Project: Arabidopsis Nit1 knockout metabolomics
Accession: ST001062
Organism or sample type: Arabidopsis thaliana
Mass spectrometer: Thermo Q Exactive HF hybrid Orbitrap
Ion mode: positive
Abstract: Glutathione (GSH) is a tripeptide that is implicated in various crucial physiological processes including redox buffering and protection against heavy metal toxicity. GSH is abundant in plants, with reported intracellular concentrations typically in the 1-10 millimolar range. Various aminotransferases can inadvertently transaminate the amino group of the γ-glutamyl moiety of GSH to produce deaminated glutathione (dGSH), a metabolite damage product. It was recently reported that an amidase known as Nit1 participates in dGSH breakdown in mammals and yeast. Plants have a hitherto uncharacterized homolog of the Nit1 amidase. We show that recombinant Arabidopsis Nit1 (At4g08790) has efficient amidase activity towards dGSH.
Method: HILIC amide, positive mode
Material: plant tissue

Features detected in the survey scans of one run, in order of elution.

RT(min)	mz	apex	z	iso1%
3.28	282.1551	3.3e6	-	-
3.28	289.0558	1.9e6	1	12
3.28	196.0972	1.8e6	-	-
3.28	77.0389	5.6e5	-	-
3.29	214.1018	6.2e5	-	-
3.30	133.0319	3.5e6	-	-
3.30	90.0551	8.2e5	-	-
3.30	163.0756	5.9e5	-	-
3.31	103.0755	1.5e6	-	-
3.31	202.1076	2.2e6	1	11
3.31	100.1123	1.2e6	-	-
3.31	221.1162	7.3e5	-	-
3.34	347.0614	2.9e6	1	18
3.34	409.1111	2.0e6	-	-
3.34	119.0493	1.3e6	-	-
3.34	184.0973	7.7e5	-	-
3.34	433.1903	7.1e5	-	-
3.34	225.0591	6.9e5	-	-
3.35	214.1020	5.7e5	-	-
3.36	216.0953	5.7e5	-	-
3.37	795.2322	5.8e5	1	42
3.38	150.0585	4.7e6	1	6
3.38	85.0285	6.5e5	-	-
3.38	97.0286	6.1e5	-	-
3.38	192.0421	6.0e5	-	-
3.39	133.0319	3.7e6	-	-
3.39	175.0392	3.6e6	1	12
3.39	128.0820	2.4e6	-	-
3.39	86.0602	2.3e6	-	-
3.39	91.0544	1.4e6	-	-
3.39	139.0756	6.7e5	-	-
3.39	180.0869	6.6e5	-	-
3.39	224.0680	6.0e5	-	-
3.39	386.1213	5.0e6	-	-
3.39	432.1870	2.7e6	-	-
3.39	118.0653	2.2e6	-	-
3.39	388.1326	1.3e6	-	-
3.39	174.0763	9.3e5	-	-
3.39	184.1446	6.6e5	-	-
3.41	135.1169	2.8e6	1	11
3.41	161.1326	2.1e6	1	11
3.41	425.1576	1.6e6	1	21
3.41	179.1433	8.3e5	-	-
3.41	508.1543	8.0e5	-	-
3.42	95.0857	3.2e6	1	6
3.42	149.0963	2.5e6	-	-
3.42	148.0606	1.7e6	-	-
3.42	445.2549	1.7e6	1	24
3.42	432.2595	8.9e5	1	32
3.42	113.0598	7.1e5	-	-
3.42	226.1522	5.9e5	-	-
3.43	163.1119	2.0e6	1	11
3.43	123.0806	1.1e6	-	-
3.43	119.0857	1.0e6	-	-
3.43	164.0919	6.9e5	-	-
3.44	104.0708	1.9e6	-	-
3.45	135.1169	2.1e6	-	-
3.47	139.0504	4.6e6	1	6
3.47	359.1310	1.6e6	1	14
3.47	189.1137	1.4e6	-	-
3.47	784.5831	9.4e5	1	43
3.47	130.0652	7.9e5	-	-
3.47	508.2184	7.5e5	1	33
3.47	195.0654	5.6e5	1	11
3.47	139.9148	3.5e6	-	-
3.47	156.1133	2.3e6	-	-
3.47	84.0445	2.0e6	1	7
3.53	189.1276	2.2e6	1	15
3.53	241.1437	9.0e5	1	15
3.53	478.1437	5.7e5	1	31
3.53	568.2398	5.4e5	-	-
3.54	175.0756	9.5e5	-	-
3.55	538.2291	4.8e6	1	29
3.55	225.1486	3.7e6	-	-
3.56	782.5694	3.5e6	1	43
3.56	268.1394	1.5e6	-	-
3.56	378.1764	1.4e6	1	18
3.56	296.0981	1.2e6	-	-
3.56	120.0446	1.1e6	-	-
3.56	598.2503	9.3e5	1	33
3.56	358.1401	6.7e5	1	21
3.56	321.1449	6.2e5	-	-
3.56	341.1389	5.9e5	1	18
3.56	305.1499	5.4e5	1	25
3.57	214.1015	5.6e5	-	-
3.58	156.1134	4.4e6	-	-
3.58	130.0652	2.8e6	1	8
3.58	781.5580	2.6e6	-	-
3.58	84.0446	2.1e6	-	-
3.58	104.1071	8.7e5	-	-
3.58	302.1239	6.0e5	-	-
3.60	77.0390	5.6e5	-	-
3.61	88.0758	3.2e6	-	-
3.61	209.1176	6.1e5	-	-
3.64	159.0442	1.1e6	1	10
3.66	210.0612	8.6e5	-	-
3.67	160.0759	2.5e6	1	13
3.67	118.0653	2.5e6	-	-
3.67	240.8665	2.9e6	-	-
3.67	350.0936	1.7e6	1	37
